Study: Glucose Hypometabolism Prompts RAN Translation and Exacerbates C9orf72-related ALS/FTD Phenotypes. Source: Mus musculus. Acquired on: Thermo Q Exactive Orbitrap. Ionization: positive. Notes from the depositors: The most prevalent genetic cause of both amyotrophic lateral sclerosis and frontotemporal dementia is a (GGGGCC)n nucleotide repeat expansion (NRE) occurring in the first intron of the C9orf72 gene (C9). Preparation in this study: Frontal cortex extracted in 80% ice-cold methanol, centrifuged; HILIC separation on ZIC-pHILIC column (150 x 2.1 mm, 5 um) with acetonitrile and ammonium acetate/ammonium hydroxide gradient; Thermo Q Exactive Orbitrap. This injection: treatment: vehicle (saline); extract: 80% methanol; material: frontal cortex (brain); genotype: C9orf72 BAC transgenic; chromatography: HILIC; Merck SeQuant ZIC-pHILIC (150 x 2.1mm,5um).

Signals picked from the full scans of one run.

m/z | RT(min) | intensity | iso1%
140.010 | 13.31 | 4.3e4 | -
122.081 | 13.31 | 4.2e4 | -
308.109 | 13.31 | 3.9e4 | -
198.075 | 13.31 | 3.9e4 | -
828.755 | 13.31 | 2.7e4 | -
180.086 | 13.31 | 2.6e4 | -
284.052 | 13.31 | 2.6e4 | -
243.026 | 13.33 | 1.4e5 | -
191.066 | 13.33 | 8.7e4 | -
334.123 | 13.33 | 7.9e4 | -
621.693 | 13.33 | 5.3e4 | -
213.123 | 13.33 | 4.7e4 | -
230.139 | 13.33 | 3.0e4 | -
930.116 | 13.33 | 2.8e4 | -
186.112 | 13.33 | 2.4e4 | -
554.077 | 13.33 | 2.4e4 | -
405.008 | 13.35 | 4.1e5 | 11
422.035 | 13.35 | 3.9e5 | 13
283.018 | 13.35 | 1.4e5 | -
621.443 | 13.35 | 8.3e4 | -
127.039 | 13.35 | 8.1e4 | -
212.105 | 13.35 | 5.6e4 | -
567.060 | 13.35 | 4.4e4 | -
207.005 | 13.35 | 2.4e4 | -
589.043 | 13.37 | 1.1e5 | 20
538.082 | 13.37 | 8.9e4 | -
359.084 | 13.39 | 3.7e5 | 11
174.127 | 13.41 | 7.2e4 | -
611.024 | 13.41 | 3.0e4 | -
351.067 | 13.43 | 3.3e4 | -
993.304 | 13.43 | 2.8e4 | -
302.062 | 13.45 | 5.1e4 | -
240.924 | 13.45 | 2.5e4 | -
621.192 | 13.47 | 5.8e4 | -
149.059 | 13.47 | 2.8e4 | -
621.318 | 13.49 | 9.1e4 | -
131.081 | 13.49 | 8.8e4 | -
248.087 | 13.49 | 4.7e4 | -
827.753 | 13.49 | 3.6e4 | -
277.127 | 13.49 | 3.1e4 | -
